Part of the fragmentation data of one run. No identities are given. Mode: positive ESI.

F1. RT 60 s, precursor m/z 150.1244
strong (>30%): 134.095 135.104
medium (5-30%): 93.076 107.070 110.037 118.917 120.079 122.096 136.106 150.127

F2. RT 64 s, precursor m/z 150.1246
strong (>30%): 120.081 134.097 135.104
medium (5-30%): 92.898 93.073 105.045 106.065 108.082 110.006 116.931 121.089 132.995 133.093 136.108 137.165 148.111 150.128
weak (<5%): 137.048

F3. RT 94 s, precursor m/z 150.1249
strong (>30%): 134.097 135.104 150.128
medium (5-30%): 106.059 107.074 116.933 117.058 119.065 119.089 120.079 121.082 133.979 134.939 136.107
weak (<5%): 105.069 137.053 137.109 145.937

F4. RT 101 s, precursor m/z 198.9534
strong (>30%): 138.950 140.960 156.962 158.970 174.972 176.980
medium (5-30%): 100.931 116.931 117.940 120.957 122.947 123.963 127.004 166.959 175.970 178.907 192.980 194.993

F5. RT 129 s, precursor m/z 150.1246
strong (>30%): 120.083 134.097 135.104
medium (5-30%): 106.061 115.053 116.931 118.967 134.950 136.106 137.109

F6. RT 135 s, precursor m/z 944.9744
strong (>30%): 685.879 693.819 724.911 792.692

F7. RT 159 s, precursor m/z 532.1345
strong (>30%): 112.049
medium (5-30%): 207.075 220.101 260.190 265.141 301.900 306.335 316.835 355.190 359.864 373.872 377.320 380.781 395.883 405.928 406.863 442.998 453.231

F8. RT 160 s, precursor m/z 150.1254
strong (>30%): 134.095 135.105
medium (5-30%): 64.049 91.051 105.012 107.076 120.081 130.041 134.941 136.109 137.108 138.047 138.090 150.124
weak (<5%): 132.951

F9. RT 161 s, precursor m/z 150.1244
strong (>30%): 120.081 134.096 135.103 150.127
medium (5-30%): 90.978 93.069 105.055 106.066 118.067 121.086 134.048 135.008 135.174 136.106
weak (<5%): 137.048 137.153

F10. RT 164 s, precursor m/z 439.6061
strong (>30%): 136.061 332.075
medium (5-30%): 98.001 134.034 137.060 201.001 216.091 217.097 234.109 333.155 336.863 342.836 366.859 399.359 409.102 412.118 412.244 416.217

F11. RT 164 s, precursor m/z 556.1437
strong (>30%): 136.061
medium (5-30%): 134.971 137.063 161.067 207.077 225.087 279.119 295.105 297.092 311.386 352.140 380.035 381.087 391.818 397.702 477.803 489.339 504.296

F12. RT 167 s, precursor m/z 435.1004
strong (>30%): 136.061 216.087
medium (5-30%): 230.923 243.992 249.132 280.045 307.873 313.049 313.955 323.058 324.107 325.330 329.106 331.406 340.405 353.198 370.827 378.895

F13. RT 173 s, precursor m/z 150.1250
strong (>30%): 134.096 135.104
medium (5-30%): 106.063 120.080 121.084 136.105 150.127
weak (<5%): 90.974 93.070 104.058 105.065 107.140 116.933 122.087 123.010 138.818 146.873

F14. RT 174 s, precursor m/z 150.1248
strong (>30%): 134.097 135.105
medium (5-30%): 120.081 121.086 136.108 148.110 150.128
weak (<5%): 91.058 107.012 107.980 115.053 117.058 118.068 119.072 133.093 134.034 135.038 135.083

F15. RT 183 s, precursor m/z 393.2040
strong (>30%): 393.209
medium (5-30%): 113.070 141.054 171.115 174.059 205.098 250.892 251.160 253.081 264.290 268.943 276.863 282.174 296.907 324.179 341.253 384.709 391.156

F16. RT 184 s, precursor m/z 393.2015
strong (>30%): 101.073 131.005 134.094 136.076 152.987 155.124 176.015 185.101 225.159 232.115 260.884 273.101 283.113 291.129 308.855 329.366 359.883 391.259

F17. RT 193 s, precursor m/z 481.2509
strong (>30%): 110.073 136.072 175.087 181.134 187.075 196.068 229.127 273.091 279.053 293.784 306.137 361.985 363.725 376.397 388.203 419.684 436.255 439.420

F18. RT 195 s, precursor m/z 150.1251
strong (>30%): 134.096 135.104
medium (5-30%): 91.052 103.053 106.067 107.073 115.049 116.935 117.054 120.080 132.992 136.107 148.107 150.126
weak (<5%): 89.958 122.100 133.093

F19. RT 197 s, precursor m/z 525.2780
strong (>30%): 525.284
medium (5-30%): 241.060 260.100 269.126 279.109 283.114 308.198 313.190 326.069 346.131 366.036 370.179 371.264 383.914 478.804 479.143 485.214 495.287

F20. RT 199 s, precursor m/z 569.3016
strong (>30%): 133.057 155.067 168.057 169.135 170.138 172.109 261.113 309.175 321.126 326.272 333.127 333.716 347.206 351.227 351.992 405.044 440.427 551.274

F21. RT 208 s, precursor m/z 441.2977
strong (>30%): 185.165 213.158
medium (5-30%): 111.046 116.072 117.071 135.084 151.036 186.167 199.182 214.163 229.157 230.159 239.964 264.879 312.356 313.849 377.065 426.265

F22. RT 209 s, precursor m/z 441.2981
strong (>30%): 116.070 185.164 213.161 214.159
medium (5-30%): 86.093 142.051 180.118 186.168 200.966 227.179 229.153 278.913 279.109 281.098 290.827 363.839 364.891 439.184

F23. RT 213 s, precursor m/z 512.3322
strong (>30%): 116.073 143.116 171.114 229.156 239.177 284.197
medium (5-30%): 129.105 149.074 172.117 183.114 199.181 215.099 223.067 227.180 259.087 262.942 322.093 345.912

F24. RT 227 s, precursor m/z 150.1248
strong (>30%): 134.095 135.104
medium (5-30%): 120.082 122.099 136.107 150.127
weak (<5%): 106.067 107.074 115.057 116.057 119.073 121.081 133.091 134.941 137.117 148.108

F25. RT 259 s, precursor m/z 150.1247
strong (>30%): 134.097 135.104
medium (5-30%): 93.073 107.072 120.080 121.085 136.107 150.127
weak (<5%): 91.053 94.064 96.080 98.961 108.081 119.076 124.079 136.995 137.104 148.110

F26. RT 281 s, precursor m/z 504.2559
strong (>30%): 504.262
medium (5-30%): 139.008 179.072 228.182 237.115 261.119 276.138 279.193 295.205 329.092 357.200 462.668 470.289 486.385 487.259 487.377 488.307 502.455

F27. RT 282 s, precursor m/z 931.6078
strong (>30%): 430.297 448.300 466.315 467.319
medium (5-30%): 123.041 337.250 412.288 412.332 413.286 431.332 450.303 481.237 488.344 603.675 663.245 717.828 738.143 758.195

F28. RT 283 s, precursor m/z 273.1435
strong (>30%): 105.075 113.988 127.074 157.061 167.085 169.108 189.075 190.087 206.020 208.093 214.029 226.130 235.127 240.158 244.131 253.138 262.139

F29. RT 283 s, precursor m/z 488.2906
strong (>30%): 488.297
medium (5-30%): 139.010 401.346 413.264 431.278 470.291
weak (<5%): 115.081 122.061 127.112 170.018 251.125 266.121 304.079 319.242 347.880 406.333 452.277 485.292

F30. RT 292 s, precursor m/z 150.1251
strong (>30%): 134.096 135.104
medium (5-30%): 119.073 120.081 136.109 150.128
weak (<5%): 91.054 92.050 107.073 107.088 116.931 118.068 120.107 121.087 122.017 134.118 137.113 148.123

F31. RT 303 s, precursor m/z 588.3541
strong (>30%): 184.074
medium (5-30%): 133.102 138.101 153.093 158.962 179.102 186.077 251.125 253.075 269.214 273.114 289.150 309.139 321.914 363.175 459.822 480.984 586.278

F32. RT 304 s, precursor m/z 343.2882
strong (>30%): 147.033 240.233
medium (5-30%): 109.098 111.077 133.107 147.119 154.958 177.057 193.120 209.079 241.233 255.024 255.145 262.120 289.180 306.144 308.226 309.230

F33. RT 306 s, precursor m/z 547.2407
strong (>30%): 137.009 197.081 201.046 236.995 245.100 321.904 324.985 350.927 354.827 375.880 381.130 393.795 396.140 403.070 412.858 430.810 488.199 533.236

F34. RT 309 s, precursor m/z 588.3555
strong (>30%): 184.074
medium (5-30%): 104.109 107.966 147.115 185.083 205.158 207.139 252.129 260.046 317.176 331.273 401.171 405.298 412.653 444.000 453.876 477.938 588.359

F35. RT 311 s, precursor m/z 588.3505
strong (>30%): 184.075
medium (5-30%): 166.063 181.084 186.077 243.045 260.930 267.155 269.227 317.133 349.267 362.815 386.875 396.882 405.035 405.283 405.304 447.252 485.267

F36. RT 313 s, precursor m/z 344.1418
strong (>30%): 147.032 156.036 158.997 228.055 263.122 344.143
medium (5-30%): 93.067 149.009 149.133 185.039 202.057 203.017 262.114 268.927 293.051 307.156 311.062 321.053

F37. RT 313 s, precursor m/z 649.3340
strong (>30%): 135.118 215.182 233.190 234.195 307.225
medium (5-30%): 105.070 109.107 135.081 145.099 147.115 149.097 149.131 159.119 187.142 205.197 251.199 325.236 647.328

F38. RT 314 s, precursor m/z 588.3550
strong (>30%): 184.074
medium (5-30%): 139.113 142.075 191.145 275.168 280.081 288.926 321.197 330.176 405.294 412.951 427.203 428.928 430.137 434.092 477.773 504.301 533.301

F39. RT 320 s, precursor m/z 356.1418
strong (>30%): 147.029 156.037 158.994 228.060 237.063 275.124 293.057
medium (5-30%): 98.975 119.084 131.000 149.009 170.996 194.096 199.025 219.053 227.023 311.066 313.147

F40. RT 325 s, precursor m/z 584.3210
strong (>30%): 184.073
medium (5-30%): 104.104 134.057 185.082 199.030 211.089 238.191 258.111 277.061 358.377 368.095 423.299 466.546 467.216 494.268 498.320 521.326 563.384

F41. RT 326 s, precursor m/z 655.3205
strong (>30%): 103.037 109.028 109.100 119.087 121.102 127.039 145.049 145.102 159.063 159.119 162.139 171.122 173.134 241.194 259.205 331.223 333.241 334.251

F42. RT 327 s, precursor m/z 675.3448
strong (>30%): 105.070 133.102 149.132 157.102 159.119 161.131 163.059 173.132 175.150 185.132 215.180 241.196 257.189 259.205 277.219 333.243 351.253 673.339

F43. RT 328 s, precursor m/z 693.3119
strong (>30%): 121.104 123.079 149.098 163.066 241.194 261.148 307.144 350.234 351.257 356.159 357.151 404.242 452.028 481.202 553.255 613.314 685.347 690.913

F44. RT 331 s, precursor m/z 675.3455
strong (>30%): 121.100 135.118 145.051 159.117 161.132 163.062 163.114 175.150 241.195 259.206 351.254
medium (5-30%): 107.085 171.118 217.197 242.198 260.211 261.215 352.257

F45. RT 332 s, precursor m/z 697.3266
strong (>30%): 165.090 209.120 262.984 263.168 279.199 309.167 357.156 357.672 375.166 376.853 389.211 472.999 493.305 535.287 613.302 641.732 694.851 695.324

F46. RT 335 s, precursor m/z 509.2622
strong (>30%): 104.109 136.043 139.080 177.086 194.064 203.054 223.126 237.115 242.149 261.186 263.200 319.186 333.867 337.404 340.981 370.869 403.794 409.452

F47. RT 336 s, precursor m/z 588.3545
strong (>30%): 104.105 184.073
medium (5-30%): 96.086 105.071 159.120 185.071 197.131 223.165 233.041 258.108 313.260 331.250 332.269 335.214 347.261 374.299 427.174 503.280

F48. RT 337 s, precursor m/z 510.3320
strong (>30%): 104.107 105.107 132.101 178.107
medium (5-30%): 107.974 157.093 165.090 177.089 205.093 232.789 264.138 267.933 269.884 283.831 291.174 295.116 439.186 507.322

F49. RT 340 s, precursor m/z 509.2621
strong (>30%): 104.107 107.972 132.103 165.049 167.016 181.084 187.024 232.022 243.017 278.874 279.040 283.121 349.256 395.211 449.253 449.785 466.242 507.331

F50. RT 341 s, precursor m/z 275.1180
strong (>30%): 97.028 131.003 147.030 149.013 156.036 191.023 203.023
medium (5-30%): 98.975 105.071 112.990 119.021 119.087 123.022 148.072 158.998 161.012 219.015 233.033

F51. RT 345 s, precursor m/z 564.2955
strong (>30%): 146.981 359.257 381.240 505.232 506.233
medium (5-30%): 91.052 147.984 173.141 197.132 216.154 222.122 335.155 367.122 379.193 382.250 399.255 507.232 524.268

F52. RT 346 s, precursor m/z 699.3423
strong (>30%): 161.135 179.038 199.024 237.115 240.174 275.120 293.066 325.196 351.188 365.180 382.249 392.256 449.269 534.298 545.790 597.675 614.329 636.465

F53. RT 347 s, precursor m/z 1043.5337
strong (>30%): 533.274
medium (5-30%): 534.276 535.283
weak (<5%): 530.256 530.300 530.759

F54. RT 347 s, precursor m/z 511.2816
strong (>30%): 105.070 119.085 121.102 131.086 133.099 145.100 147.118 159.116 161.133 173.132 175.148 213.164 215.144 215.182 216.185 229.196 239.180 257.190

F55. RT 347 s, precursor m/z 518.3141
strong (>30%): 184.074
medium (5-30%): 104.105 107.087 125.001 146.982 162.102 172.134 181.081 185.076 247.136 261.068 269.136 322.919 324.075 392.186 405.997 496.103 515.358

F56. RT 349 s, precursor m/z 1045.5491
strong (>30%): 535.289 536.294
medium (5-30%): 218.208 259.206 293.134 351.234 510.291 532.287 533.275 534.279 537.291 538.310 551.265 608.312 614.236 635.252 702.250 867.369

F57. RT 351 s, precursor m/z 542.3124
strong (>30%): 104.107 184.073
medium (5-30%): 105.107 185.081 186.076 199.036 258.115 481.229 524.308
weak (<5%): 166.081 228.976 235.128 309.244 337.181 361.270 367.168 424.377 540.371

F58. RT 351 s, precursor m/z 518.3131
strong (>30%): 184.074
medium (5-30%): 104.106 105.112 109.102 125.000 185.071 186.077 258.106 269.995 309.814 375.224 457.234 458.237 500.314 501.320
weak (<5%): 171.099 255.122 263.159

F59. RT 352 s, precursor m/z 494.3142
strong (>30%): 184.074
medium (5-30%): 104.043 104.106 107.084 111.084 115.038 119.080 123.114 150.973 157.068 161.133 184.111 259.209 336.797 350.163 403.278 405.255 435.207

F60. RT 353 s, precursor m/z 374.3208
strong (>30%): 255.231
medium (5-30%): 105.073 129.051 131.003 152.952 170.108 179.141 194.000 196.921 212.909 216.947 217.056 243.137 244.941 256.238 257.242 266.124 355.190

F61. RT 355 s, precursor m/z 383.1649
strong (>30%): 156.036 219.052 221.118 228.059 237.068 293.058 302.145
medium (5-30%): 144.067 145.048 185.011 212.112 229.057 244.088 261.027 303.149 311.067 321.046 381.257

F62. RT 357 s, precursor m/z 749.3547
strong (>30%): 135.003 158.955 201.153 225.120 271.030 271.076 281.155 365.124 378.880 409.227 431.264 440.104 455.212 559.335 588.777 643.726 713.782 747.428

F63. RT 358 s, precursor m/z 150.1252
strong (>30%): 134.096 135.104
medium (5-30%): 106.065 120.081 136.109 150.127
weak (<5%): 94.064 107.072

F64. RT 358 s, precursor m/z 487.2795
strong (>30%): 96.107 135.121 181.124 182.987 184.980 195.985 208.108 255.951 259.078 261.113 277.188 283.117 317.172 351.909 359.789 402.188 421.259 447.340

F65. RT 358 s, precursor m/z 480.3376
strong (>30%): 104.107 184.075
medium (5-30%): 95.084 106.071 123.043 124.997 149.130 163.111 184.014 184.117 185.074 203.103 237.146 249.107 265.184 266.894 309.243 342.354

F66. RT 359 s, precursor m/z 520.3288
strong (>30%): 184.074
medium (5-30%): 103.902 125.003 137.097 185.081 193.026 207.138 253.144 332.091 337.269 371.053 395.990 403.178 419.048 420.043 432.877 456.316 475.218

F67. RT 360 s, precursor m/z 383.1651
strong (>30%): 156.032 219.016 219.055 221.116 293.143 302.146 367.190 383.169
medium (5-30%): 158.996 195.041 204.102 237.066 298.906 311.064 321.058 324.322 353.074 381.194

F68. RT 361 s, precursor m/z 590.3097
strong (>30%): 146.982 385.271 407.253 531.248 532.251
medium (5-30%): 104.107 147.980 194.097 195.094 305.165 331.267 357.282 386.277 387.246 405.298 408.256 533.252 590.317

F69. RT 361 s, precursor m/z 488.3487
strong (>30%): 91.054 104.110 105.112 123.112 137.127 185.077 209.047 235.108 247.091 249.113 297.987 304.221 307.835 321.196 343.259 344.832 383.067 464.759

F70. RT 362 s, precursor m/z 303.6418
strong (>30%): 104.105 124.999 146.107 160.121 161.039 162.946 180.958 184.073 187.080 211.208 212.238 214.912 219.078 240.095 241.106 248.235 296.067 301.153

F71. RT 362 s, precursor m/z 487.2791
strong (>30%): 104.106 124.994 197.098 203.105 227.130 268.901 301.139 361.254 367.198 368.890 423.152 430.462 447.095
medium (5-30%): 176.147 319.188 429.244 451.305 471.057

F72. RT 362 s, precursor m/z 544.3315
strong (>30%): 184.073
medium (5-30%): 98.985 104.107 108.090 135.047 168.981 171.114 195.071 205.127 221.014 309.128 310.743 313.976 354.860 359.068 466.494 483.249 508.281

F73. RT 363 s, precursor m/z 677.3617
strong (>30%): 77.932 223.111 238.105 251.129 253.141 264.173 386.886 393.238 408.229 479.840 487.799 504.175 555.809 580.000 590.331 632.353 645.341 675.318

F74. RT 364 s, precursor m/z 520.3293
strong (>30%): 104.106 184.073
medium (5-30%): 107.086 129.989 132.085 134.105 135.119 137.095 138.129 157.101 166.065 185.078 258.117 334.915 349.192 400.883 482.880 502.329

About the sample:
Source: Acropora yongei
Mass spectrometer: maXis
Preparation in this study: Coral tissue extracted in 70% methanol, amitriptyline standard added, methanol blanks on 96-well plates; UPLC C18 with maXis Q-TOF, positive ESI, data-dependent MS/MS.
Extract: 70% methanol
Method: C18 UPLC, positive ESI, maXis Q-TOF
Material: coral tissue extract
Project: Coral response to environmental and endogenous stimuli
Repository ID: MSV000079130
